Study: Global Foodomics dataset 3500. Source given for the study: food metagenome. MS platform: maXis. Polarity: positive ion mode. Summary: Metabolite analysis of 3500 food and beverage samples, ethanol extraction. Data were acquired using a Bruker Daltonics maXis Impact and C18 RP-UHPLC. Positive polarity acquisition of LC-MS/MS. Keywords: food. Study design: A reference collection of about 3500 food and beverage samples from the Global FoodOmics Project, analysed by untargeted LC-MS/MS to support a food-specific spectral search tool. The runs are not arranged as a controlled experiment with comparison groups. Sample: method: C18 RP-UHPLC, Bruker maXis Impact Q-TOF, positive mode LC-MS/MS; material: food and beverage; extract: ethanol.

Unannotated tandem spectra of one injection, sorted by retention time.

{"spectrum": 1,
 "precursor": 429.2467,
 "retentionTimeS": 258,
 "peaks": [[120.0829,1.000],[253.1692,0.797],[230.1418,0.658],[212.1307,0.486],[387.2228,0.337],[313.6910,0.302],[164.1096,0.288],[143.0585,0.271],[277.1955,0.243],[231.1475,0.225],[168.1028,0.222],[240.1559,0.221],[112.0898,0.214],[166.0891,0.212],[322.1923,0.199],[387.7266,0.183],[259.1615,0.180],[313.1592,0.167],[194.1210,0.158],[288.2010,0.155],[337.7022,0.154],[86.0975,0.153]]}

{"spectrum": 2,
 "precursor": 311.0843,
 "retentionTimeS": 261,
 "peaks": [[156.0790,1.000],[156.0134,0.400],[108.0464,0.339],[311.0839,0.200],[92.0517,0.172],[245.1063,0.118],[154.0628,0.106],[218.0250,0.078],[155.0712,0.076],[173.0608,0.070],[157.0814,0.065],[141.0555,0.045],[230.0825,0.044],[127.0518,0.037],[125.0607,0.031],[110.0618,0.026],[157.0159,0.023],[93.0568,0.021],[109.0504,0.021]]}

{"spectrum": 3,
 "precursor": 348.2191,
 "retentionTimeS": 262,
 "peaks": [[253.1693,1.000],[120.0828,0.939],[86.0988,0.928],[259.1569,0.433],[112.0881,0.350],[270.1968,0.257],[185.1054,0.216],[288.2057,0.202],[322.1889,0.191],[305.1617,0.185],[313.1557,0.180],[254.1680,0.172],[166.0882,0.146],[115.0893,0.134],[244.1444,0.133],[211.1468,0.126],[70.0687,0.114],[217.1363,0.091],[175.1226,0.090],[157.1132,0.082],[143.0821,0.082],[138.0691,0.081]]}

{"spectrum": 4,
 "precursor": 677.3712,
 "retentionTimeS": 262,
 "peaks": [[245.1313,1.000],[217.1365,0.927],[360.1946,0.837],[247.1471,0.377],[120.0819,0.361],[219.1512,0.357],[263.1417,0.326],[431.2322,0.308],[316.1687,0.303],[169.0990,0.247],[361.1999,0.239],[218.1382,0.169],[318.1835,0.162],[246.1324,0.128],[116.0726,0.122],[562.3112,0.105],[141.1023,0.099],[296.1673,0.092],[415.2351,0.088],[432.2362,0.086],[300.1742,0.074],[288.1745,0.068]]}

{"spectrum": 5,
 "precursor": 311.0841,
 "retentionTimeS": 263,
 "peaks": [[156.0789,1.000],[108.0461,0.373],[156.0135,0.367],[92.0517,0.206],[311.0825,0.156],[154.0635,0.130],[245.1055,0.106],[155.0708,0.095],[173.0611,0.084],[218.0253,0.077],[157.0812,0.068],[141.0550,0.046],[127.0519,0.042],[230.0831,0.039],[110.0628,0.036],[125.0604,0.035],[109.0491,0.028],[157.0161,0.022],[93.0572,0.021]]}

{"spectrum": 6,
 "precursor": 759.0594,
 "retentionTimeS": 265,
 "peaks": [[219.1512,1.000],[247.1468,0.792],[120.0829,0.627],[217.1360,0.400],[227.1049,0.269],[318.1845,0.219],[245.1312,0.209],[169.0997,0.197],[326.1745,0.159],[220.1552,0.149],[141.1040,0.120],[248.1494,0.118],[199.1104,0.091],[345.1841,0.081],[316.1671,0.081],[327.1747,0.066],[121.0850,0.065],[671.0079,0.062],[653.3349,0.059],[652.9990,0.057],[670.6729,0.057],[70.0679,0.054]]}

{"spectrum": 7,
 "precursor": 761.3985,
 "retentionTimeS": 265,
 "peaks": [[219.1515,1.000],[247.1466,0.789],[120.0827,0.637],[217.1358,0.362],[245.1309,0.235],[318.1839,0.234],[227.1050,0.212],[169.0995,0.194],[220.1543,0.161],[326.1743,0.157],[248.1494,0.126],[141.1039,0.122],[316.1685,0.076],[199.1105,0.072],[641.3293,0.066],[653.3309,0.060],[70.0674,0.058],[647.3281,0.058],[121.0859,0.057],[677.0142,0.056],[244.0950,0.054],[671.0082,0.052]]}

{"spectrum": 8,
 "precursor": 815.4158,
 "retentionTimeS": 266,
 "peaks": [[345.1844,1.000],[120.0830,0.538],[217.1359,0.507],[219.1518,0.494],[444.2162,0.483],[327.1740,0.465],[297.1635,0.461],[264.1260,0.448],[227.1050,0.441],[247.1465,0.421],[373.1786,0.382],[245.1309,0.334],[795.0654,0.330],[801.0695,0.330],[355.1683,0.330],[426.2065,0.317],[396.1949,0.292],[325.1559,0.291],[326.1730,0.268],[795.4001,0.259],[363.1938,0.242],[169.0994,0.229]]}

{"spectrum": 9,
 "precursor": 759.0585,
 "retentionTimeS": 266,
 "peaks": [[219.1516,1.000],[247.1468,0.752],[120.0826,0.695],[217.1360,0.405],[227.1051,0.290],[169.0990,0.218],[245.1310,0.207],[318.1837,0.196],[220.1552,0.155],[326.1742,0.145],[141.1041,0.134],[248.1490,0.109],[199.1101,0.102],[316.1698,0.081],[121.0852,0.062],[70.0679,0.061],[192.1047,0.060],[218.1387,0.060],[345.1860,0.059],[246.1345,0.054],[244.0953,0.054],[471.2289,0.053]]}

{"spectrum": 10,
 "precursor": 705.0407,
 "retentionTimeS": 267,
 "peaks": [[219.1515,1.000],[120.0825,0.688],[247.1471,0.640],[217.1358,0.334],[227.1055,0.281],[169.0995,0.212],[326.1738,0.182],[245.1304,0.168],[220.1548,0.151],[318.1834,0.146],[199.1095,0.137],[141.1041,0.114],[248.1499,0.094],[121.0863,0.072],[228.1074,0.064],[345.1841,0.064],[316.1664,0.060],[70.0678,0.055],[471.2272,0.055],[218.1375,0.050],[327.1732,0.048],[677.0278,0.048]]}

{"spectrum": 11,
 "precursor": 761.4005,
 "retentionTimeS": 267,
 "peaks": [[219.1516,1.000],[120.0826,0.723],[247.1475,0.694],[217.1360,0.421],[227.1051,0.244],[245.1310,0.224],[318.1842,0.209],[169.0986,0.160],[326.1733,0.159],[220.1550,0.157],[141.1046,0.113],[248.1479,0.110],[199.1104,0.090],[316.1686,0.074],[218.1380,0.064],[121.0863,0.064],[244.0940,0.063],[473.2431,0.060],[641.3264,0.058],[374.1748,0.051],[345.1833,0.049],[471.2252,0.046]]}

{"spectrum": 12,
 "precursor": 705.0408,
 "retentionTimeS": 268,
 "peaks": [[120.0826,1.000],[219.1515,0.949],[247.1465,0.635],[217.1360,0.427],[227.1052,0.377],[326.1743,0.244],[169.0998,0.237],[245.1301,0.221],[220.1544,0.182],[199.1095,0.166],[141.1040,0.143],[248.1501,0.141],[318.1859,0.122],[121.0858,0.096],[316.1687,0.085],[218.1371,0.079],[345.1846,0.079],[70.0679,0.073],[244.0968,0.071],[327.1765,0.063],[228.1087,0.062],[473.2404,0.059]]}
